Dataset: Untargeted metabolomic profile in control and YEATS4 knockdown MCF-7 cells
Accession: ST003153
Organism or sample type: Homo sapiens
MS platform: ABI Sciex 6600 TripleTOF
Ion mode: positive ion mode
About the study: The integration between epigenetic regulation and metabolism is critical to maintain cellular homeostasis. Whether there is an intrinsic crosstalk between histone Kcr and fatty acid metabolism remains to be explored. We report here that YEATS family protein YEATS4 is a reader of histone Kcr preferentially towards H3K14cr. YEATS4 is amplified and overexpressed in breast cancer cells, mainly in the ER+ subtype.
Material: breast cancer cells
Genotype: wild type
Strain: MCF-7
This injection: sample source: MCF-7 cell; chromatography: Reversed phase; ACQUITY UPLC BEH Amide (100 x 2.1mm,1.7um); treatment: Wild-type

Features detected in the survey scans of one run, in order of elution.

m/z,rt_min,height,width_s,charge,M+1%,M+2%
769.529,0.67,6.0e3,5,-,-,-
173.077,0.67,5.6e3,3,-,-,-
545.197,0.67,5.0e3,3,-,-,-
757.514,0.67,4.2e3,3,1,60,-
736.543,0.67,3.8e3,3,1,64,-
771.544,0.67,3.7e3,3,-,-,-
759.526,0.67,3.2e3,3,1,55,-
739.555,0.67,2.4e3,3,-,-,-
730.540,0.67,2.0e3,2,-,-,-
241.091,0.67,1.8e3,3,-,-,-
763.562,0.67,1.6e3,3,-,-,-
485.378,0.68,1.2e4,3,-,-,-
243.192,0.68,9.6e3,3,-,-,-
107.052,0.68,5.6e3,3,-,-,-
287.423,0.68,4.0e3,3,-,-,-
741.497,0.68,2.8e3,3,-,-,-
323.271,0.68,2.2e3,3,-,-,-
712.532,0.68,2.0e3,3,-,-,-
268.237,0.68,1.6e3,4,-,-,-
368.331,0.68,1.5e3,6,-,-,-
229.040,0.69,9.5e3,2,-,-,-
658.536,0.69,8.0e3,3,-,-,-
360.269,0.69,6.2e3,4,-,-,-
354.291,0.69,5.0e3,3,-,-,-
157.081,0.69,3.8e3,4,-,-,-
355.299,0.69,2.7e3,3,-,-,-
352.335,0.69,2.4e3,5,-,-,-
790.572,0.69,2.0e3,3,-,-,-
206.096,0.69,2.0e3,9,-,-,-
268.115,0.69,1.9e3,9,-,-,-
392.301,0.69,1.4e3,5,-,-,-
447.364,0.69,1.4e3,11,-,-,-
130.068,0.70,1.3e4,8,-,-,-
199.150,0.70,1.1e4,3,-,-,-
617.419,0.70,6.8e3,3,1,46,-
172.137,0.70,5.5e3,5,-,-,-
308.307,0.70,4.4e3,3,-,-,-
664.487,0.70,3.5e3,3,-,-,-
131.073,0.70,2.8e3,4,-,-,-
109.104,0.70,2.5e3,5,-,-,-
515.432,0.70,2.0e3,7,-,-,-
594.382,0.70,1.8e3,3,-,-,-
758.253,0.70,1.5e3,15,-,-,-
283.128,0.71,9.2e3,3,-,-,-
403.191,0.71,8.4e3,4,-,-,-
615.401,0.71,8.1e3,3,-,-,-
203.146,0.71,6.9e3,3,-,-,-
183.097,0.71,6.8e3,3,-,-,-
265.012,0.71,5.8e3,6,-,-,-
167.040,0.71,5.3e3,4,-,-,-
298.286,0.71,5.3e3,4,-,-,-
193.150,0.71,4.5e3,3,-,-,-
250.997,0.71,3.0e3,4,-,-,-
280.172,0.71,1.9e3,9,-,-,-
247.104,0.71,1.7e3,5,-,-,-
223.104,0.71,1.3e3,9,-,-,-
623.528,0.72,8.2e3,4,-,-,-
169.081,0.72,5.8e3,4,-,-,-
88.078,0.72,3.9e3,4,-,-,-
174.085,0.72,3.2e3,4,-,-,-
651.560,0.73,1.1e4,4,1,37,-
597.514,0.73,1.0e4,4,1,41,-
587.370,0.73,9.7e3,3,-,-,-
797.565,0.73,6.8e3,4,-,-,-
627.558,0.73,6.2e3,4,1,39,-
621.513,0.73,5.6e3,3,1,46,-
310.214,0.73,4.8e3,7,-,-,-
100.078,0.73,4.5e3,13,-,-,-
589.388,0.73,4.2e3,2,-,-,-
91.057,0.73,3.4e3,3,-,-,-
417.352,0.73,3.0e3,6,-,-,-
795.550,0.73,2.9e3,3,-,-,-
595.497,0.73,2.4e3,9,-,-,-
225.156,0.73,1.8e3,5,-,-,-
207.146,0.73,1.5e3,6,-,-,-
647.531,0.73,1.4e3,3,-,-,-
771.546,0.75,1.2e4,3,-,-,-
599.526,0.75,1.2e4,4,-,-,-
573.511,0.75,1.1e4,3,1,50,-
589.545,0.75,9.0e3,2,-,-,-
146.064,0.75,4.6e3,5,-,-,-
743.516,0.75,4.5e3,4,-,-,-
738.557,0.75,4.4e3,4,-,-,-
160.080,0.75,4.2e3,3,-,-,-
561.509,0.75,4.1e3,2,-,-,-
429.319,0.75,4.0e3,3,-,-,-
571.494,0.75,2.7e3,2,-,-,-
72.082,0.75,1.4e3,4,-,-,-
208.177,0.76,8.1e3,3,-,-,-
81.046,0.76,7.1e3,3,-,-,-
416.371,0.76,6.7e3,5,-,-,-
122.074,0.76,3.2e3,7,-,-,-
125.075,0.76,1.4e3,5,-,-,-
109.079,0.76,1.4e3,4,-,-,-
84.047,0.77,7.2e3,3,-,-,-
158.065,0.77,6.6e3,5,-,-,-
138.070,0.77,2.6e3,4,-,-,-
118.089,0.77,1.6e3,10,-,-,-
269.221,0.77,1.5e3,6,-,-,-
134.084,0.79,6.6e3,3,-,-,-
116.074,0.79,5.0e3,2,-,-,-
864.680,0.80,1.4e4,3,1,30,-
861.657,0.80,1.3e4,3,-,-,-
822.637,0.80,1.2e4,3,1,53,-
908.654,0.80,1.1e4,3,1,45,-
828.587,0.80,1.0e4,2,1,46,-
910.671,0.80,9.1e3,3,1,48,-
798.631,0.80,8.7e3,3,1,39,-
802.563,0.80,8.5e3,3,1,78,-
855.609,0.80,8.1e3,4,-,-,-
818.605,0.80,7.7e3,4,1,54,-
888.684,0.80,7.7e3,3,1,49,-
821.625,0.80,6.6e3,3,-,-,-
272.268,0.80,6.5e3,4,-,-,-
800.651,0.80,5.8e3,3,-,-,-
887.669,0.80,5.5e3,3,-,-,-
848.650,0.80,5.5e3,3,-,-,-
750.534,0.80,5.3e3,3,-,-,-
309.167,0.80,5.2e3,3,-,-,-
938.706,0.80,5.0e3,3,-,-,-
890.699,0.80,4.7e3,3,1,51,42
826.576,0.80,4.3e3,3,-,-,-
853.596,0.80,3.8e3,3,-,-,-
878.609,0.80,3.7e3,4,1,65,-
852.588,0.80,3.6e3,4,-,-,-
286.284,0.80,3.5e3,3,-,-,-
850.664,0.80,3.2e3,4,-,-,-
936.688,0.80,2.7e3,4,1,75,-
260.267,0.81,1.3e4,3,-,-,-
856.624,0.81,1.1e4,4,1,44,-
742.567,0.81,9.2e3,4,1,71,-
814.664,0.81,7.9e3,3,-,-,-
912.684,0.81,7.0e3,4,1,78,-
362.343,0.81,6.6e3,3,-,-,-
184.079,0.81,5.1e3,4,-,-,-
880.618,0.81,4.8e3,3,1,70,-
712.521,0.81,4.2e3,3,1,56,-
816.623,0.81,3.9e3,3,-,-,-
842.604,0.81,3.7e3,4,1,70,-
102.935,0.81,3.4e3,3,-,-,-
710.501,0.81,3.3e3,4,1,36,-
777.555,0.81,3.0e3,3,-,-,-
840.591,0.81,2.2e3,4,-,-,-
778.182,0.81,2.0e3,3,-,-,-
721.586,0.82,1.0e4,6,1,36,-
858.640,0.82,5.7e3,7,1,75,-
612.208,0.82,3.1e3,38,1,48,-
730.331,0.82,3.0e3,4,-,-,-
729.313,0.82,2.8e3,2,-,-,-
846.634,0.82,2.6e3,4,-,-,-
218.100,0.82,2.0e3,7,-,-,-
868.615,0.82,1.6e3,4,-,-,-
419.332,0.82,1.5e3,10,-,-,-
714.532,0.83,4.4e3,4,-,-,-
182.098,0.83,2.2e3,3,-,-,-
327.160,0.84,1.9e3,5,-,-,-
801.567,0.84,1.8e3,4,-,-,-
89.074,0.84,1.4e3,3,-,-,-
96.047,0.86,3.1e3,5,-,-,-
106.031,0.86,1.8e3,5,-,-,-
78.036,0.87,6.3e3,5,-,-,-
169.138,0.87,3.1e3,14,-,-,-
122.688,0.87,2.7e3,3,-,-,-
283.294,0.87,2.1e3,12,-,-,-
105.048,0.87,1.5e3,4,-,-,-
537.187,0.88,4.2e3,52,-,-,-
887.672,0.88,1.7e3,26,-,-,-
686.230,0.89,1.7e3,45,-,-,-
195.129,0.91,4.6e3,15,-,-,-
144.085,0.91,1.6e3,14,-,-,-
286.321,0.92,4.5e3,3,-,-,-
79.023,0.92,3.6e3,8,-,-,-
538.185,0.92,2.7e3,93,-,-,-
470.402,0.92,1.9e3,12,-,-,-
327.021,0.92,1.6e3,14,-,-,-
282.290,0.93,1.0e4,12,-,-,-
300.301,0.93,8.3e3,12,1,22,-
108.058,0.93,7.9e3,20,1,7,6
218.220,0.93,5.3e3,6,1,17,-
206.097,0.93,1.6e3,15,-,-,-
130.069,0.94,8.7e3,14,-,-,-
391.302,0.94,1.6e3,6,-,-,-
262.249,0.95,1.4e3,6,-,-,-
298.285,0.96,3.3e3,12,1,33,-
268.114,0.96,1.3e3,42,-,-,-
280.274,0.97,3.1e3,8,1,24,-
239.158,0.98,7.5e3,17,1,14,-
208.177,0.99,4.3e3,12,1,16,-
258.231,1.03,1.0e4,4,1,18,-
276.243,1.03,5.1e3,3,1,21,-
690.531,1.03,2.9e3,12,-,-,-
254.257,1.03,2.0e3,5,-,-,-
419.331,1.05,1.3e3,42,-,-,-
243.095,1.07,1.4e3,8,-,-,-
288.300,1.08,1.0e4,8,1,20,-
283.185,1.08,5.8e3,20,1,16,-
151.101,1.08,1.6e3,12,-,-,-
211.105,1.09,2.0e3,12,1,26,-
273.448,1.10,2.2e3,7,-,-,-
220.115,1.10,1.3e3,12,-,-,-
102.057,1.11,2.1e3,10,-,-,-
256.273,1.11,2.1e3,8,1,23,-
327.017,1.11,1.5e3,5,-,-,-
206.145,1.12,2.9e3,13,-,-,-
120.069,1.13,5.3e3,10,-,-,-
227.183,1.13,2.5e3,7,-,-,-
280.172,1.13,2.0e3,46,-,-,-
329.018,1.13,1.7e3,54,-,-,-
97.042,1.13,1.4e3,8,-,-,-
258.170,1.14,2.8e3,8,1,17,-
611.209,1.14,2.8e3,69,-,-,-
318.313,1.15,1.3e4,5,1,21,-
247.103,1.15,1.8e3,27,-,-,-
244.272,1.18,3.4e3,5,1,16,-
70.067,1.19,1.3e4,8,-,-,-
355.077,1.19,6.1e3,11,-,-,-
246.252,1.19,3.8e3,8,-,-,-
304.295,1.20,2.0e3,15,1,21,-
829.597,1.22,1.7e3,8,-,-,-
115.054,1.22,1.6e3,7,-,-,-
356.080,1.22,1.6e3,10,-,-,-
237.205,1.23,1.3e3,30,-,-,-
391.298,1.27,1.3e3,7,-,-,-
865.685,1.28,1.9e3,29,1,35,-
359.149,1.28,1.6e3,12,1,38,-
577.543,1.30,2.3e3,11,1,45,-
281.117,1.30,1.8e3,15,1,20,-
214.261,1.32,1.9e3,6,1,17,-
272.305,1.33,2.0e3,7,-,-,-
848.652,1.33,1.9e3,25,-,-,-
157.081,1.34,2.0e3,41,-,-,-
211.115,1.35,3.5e3,9,-,-,-
163.128,1.35,2.5e3,10,1,14,-
119.038,1.39,1.7e3,17,-,-,-
790.572,1.41,1.1e4,29,-,-,-
797.621,1.41,3.2e3,27,-,-,-
314.103,1.42,2.7e3,9,-,-,-
794.602,1.45,1.3e4,23,1,45,-
301.108,1.45,1.5e3,8,1,28,-
244.272,1.46,1.2e4,20,1,19,-
344.240,1.46,5.2e3,22,1,19,-
309.150,1.46,1.9e3,27,-,-,-
824.645,1.46,1.4e3,32,-,-,-
147.081,1.47,6.0e3,8,-,-,-
327.214,1.47,3.0e3,22,-,-,-
102.057,1.48,2.4e3,7,-,-,-
811.638,1.49,1.2e4,30,1,60,-
837.655,1.49,8.9e3,33,1,41,-
796.617,1.49,7.6e3,30,-,-,-
828.582,1.49,1.9e3,5,-,-,-
664.515,1.49,1.5e3,10,-,-,-
72.082,1.49,1.4e3,11,-,-,-
792.587,1.49,1.1e4,26,1,51,-
791.576,1.49,5.6e3,23,-,-,-
814.664,1.49,2.9e3,21,1,53,-
385.289,1.49,2.0e3,28,-,-,-
612.204,1.49,1.7e3,11,-,-,-
626.547,1.49,1.3e3,22,-,-,-
250.102,1.50,3.5e3,16,-,-,-
798.632,1.50,3.4e3,22,1,42,-
765.559,1.51,1.1e4,20,-,-,-
767.574,1.53,1.4e4,22,-,-,-
135.059,1.53,4.8e3,8,-,-,-
799.640,1.53,1.8e3,11,-,-,-
153.070,1.54,1.1e4,9,1,10,-
802.570,1.54,2.8e3,22,1,68,-
107.063,1.56,3.7e3,8,-,-,-
388.269,1.57,5.2e3,22,1,21,-
763.544,1.57,4.0e3,12,-,-,-
625.545,1.57,3.4e3,19,-,-,-
597.511,1.57,3.2e3,15,1,44,-
800.648,1.57,2.7e3,19,1,51,-
623.528,1.57,2.6e3,17,-,-,-
258.170,1.57,2.6e3,10,1,26,-
300.302,1.57,1.8e3,9,-,-,-
599.528,1.57,1.7e3,16,1,47,-
769.589,1.58,7.1e3,19,-,-,-
282.290,1.60,2.5e3,6,1,23,-
83.062,1.61,2.2e3,7,-,-,-
86.062,1.61,1.4e3,17,-,-,-
736.522,1.62,1.2e4,15,1,53,-
742.568,1.64,1.0e4,18,-,-,-
161.097,1.64,8.2e3,8,1,9,-
74.062,1.64,8.0e3,6,-,-,-
84.046,1.64,5.8e3,8,-,-,-
776.554,1.64,2.4e3,19,-,-,-
824.610,1.64,1.6e3,5,-,-,-
770.602,1.65,1.3e4,16,1,45,-
432.298,1.65,5.5e3,10,1,18,-
202.187,1.66,2.4e3,9,-,-,-
251.008,1.66,1.4e3,18,-,-,-
756.267,1.68,3.6e3,10,-,-,-
122.063,1.68,3.4e3,5,-,-,-
170.076,1.68,2.8e3,57,-,-,-
168.071,1.69,1.3e4,10,-,-,-
298.359,1.69,2.5e3,20,-,-,-
304.296,1.69,1.4e3,8,-,-,-
61.041,1.70,3.1e3,5,-,-,-
728.320,1.72,4.3e3,6,-,-,-
246.162,1.72,3.3e3,8,-,-,-
750.541,1.72,2.8e3,20,-,-,-
339.302,1.72,2.4e3,25,-,-,-
751.557,1.72,2.2e3,9,-,-,-
125.074,1.72,2.2e3,4,-,-,-
848.622,1.72,2.0e3,3,-,-,-
801.573,1.72,2.0e3,8,-,-,-
757.272,1.72,1.9e3,10,-,-,-
724.518,1.72,1.8e3,11,1,53,-
813.611,1.72,1.4e3,6,-,-,-
731.336,1.72,1.3e3,4,-,-,-
743.572,1.73,6.1e3,14,-,-,-
758.254,1.73,1.6e3,56,-,-,-
208.179,1.74,2.9e3,4,-,-,-
184.079,1.75,4.7e3,8,-,-,-
83.012,1.75,2.7e3,16,-,-,-
291.284,1.76,2.3e3,14,-,-,-
684.234,1.76,2.2e3,15,-,-,-
729.323,1.76,2.1e3,12,-,-,-
770.542,1.77,4.5e3,9,-,-,-
476.326,1.77,4.5e3,14,1,33,-
107.052,1.77,3.2e3,6,-,-,-
711.513,1.77,1.5e3,12,-,-,-
730.326,1.78,3.9e3,11,-,-,-
713.523,1.78,2.3e3,18,-,-,-
803.596,1.78,1.7e3,9,-,-,-
575.526,1.79,3.4e3,15,1,43,26
564.383,1.79,2.0e3,7,-,-,-
818.604,1.79,1.5e3,3,-,-,-
267.155,1.80,6.4e3,18,1,16,-
771.554,1.80,2.4e3,7,-,-,-
253.118,1.80,1.9e3,11,-,-,-
722.588,1.81,5.3e3,15,-,-,-
329.018,1.81,1.9e3,53,-,-,-
284.340,1.81,1.6e3,2,-,-,-
725.521,1.81,1.5e3,7,-,-,-
539.186,1.81,1.5e3,13,-,-,-
290.280,1.83,6.6e3,17,-,-,-
743.514,1.83,4.0e3,5,-,-,-
537.188,1.83,3.4e3,47,-,-,-
547.494,1.83,3.0e3,13,1,55,-
824.612,1.83,2.4e3,5,1,43,-
549.512,1.83,2.2e3,9,1,46,-
329.016,1.83,1.6e3,11,-,-,-
864.685,1.83,1.6e3,7,-,-,-
686.229,1.83,1.6e3,18,-,-,-
665.522,1.84,3.6e3,11,1,26,-
800.613,1.84,3.0e3,15,-,-,-
83.062,1.84,2.4e3,11,-,-,-
824.618,1.84,2.2e3,20,1,49,-
368.437,1.84,2.0e3,6,-,-,-
391.296,1.84,1.5e3,4,-,-,-
285.108,1.85,3.0e3,12,-,-,-
332.347,1.85,2.8e3,4,-,-,-
710.503,1.85,2.2e3,21,-,-,-
687.228,1.85,1.8e3,6,-,-,-
714.536,1.86,8.6e3,16,1,50,-
520.353,1.86,3.4e3,6,1,25,-
724.525,1.86,3.3e3,8,-,-,-
327.020,1.86,2.2e3,62,-,-,-
695.560,1.86,2.1e3,9,-,-,-
821.592,1.86,1.6e3,7,-,-,-
275.289,1.86,1.4e3,4,-,-,-
742.511,1.87,5.2e3,5,-,-,-
674.502,1.87,3.8e3,9,-,-,-
252.120,1.87,2.3e3,7,-,-,-
699.503,1.87,1.4e3,12,-,-,-
378.200,1.88,1.5e3,9,-,-,-
298.358,1.89,7.0e3,4,1,27,-
312.375,1.89,3.3e3,4,-,-,-
791.591,1.89,1.7e3,6,-,-,-
272.143,1.89,1.4e3,21,-,-,-
664.519,1.90,8.0e3,10,-,-,-
152.075,1.90,1.7e3,14,-,-,-
675.506,1.90,1.4e3,5,-,-,-
662.501,1.91,4.9e3,10,1,42,-
160.048,1.91,2.1e3,14,-,-,-
109.080,1.91,1.4e3,5,-,-,-
284.342,1.92,6.4e3,4,-,-,-
244.273,1.92,4.5e3,6,-,-,-
698.502,1.92,3.4e3,9,-,-,-
69.046,1.92,1.4e3,21,-,-,-
81.047,1.93,4.7e3,16,-,-,-
822.597,1.93,1.7e3,14,-,-,-
131.072,1.93,1.6e3,16,-,-,-
803.632,1.93,1.6e3,8,-,-,-
268.117,1.93,1.4e3,5,-,-,-
650.502,1.94,1.4e4,7,1,37,9
256.309,1.95,8.3e3,4,1,22,-
648.486,1.95,2.3e3,8,1,42,-
280.173,1.95,1.6e3,21,-,-,-
764.569,1.96,4.5e3,8,-,-,-
798.598,1.96,3.1e3,17,-,-,-
802.631,1.96,2.9e3,10,-,-,-
564.380,1.96,2.2e3,13,-,-,-
340.273,1.96,1.9e3,15,1,29,-
336.187,1.97,3.8e3,3,-,-,-
132.048,1.99,2.5e3,17,-,-,-
736.526,1.99,1.6e3,6,-,-,-
799.598,2.00,1.8e3,18,-,-,-
493.311,2.00,1.7e3,10,1,30,-
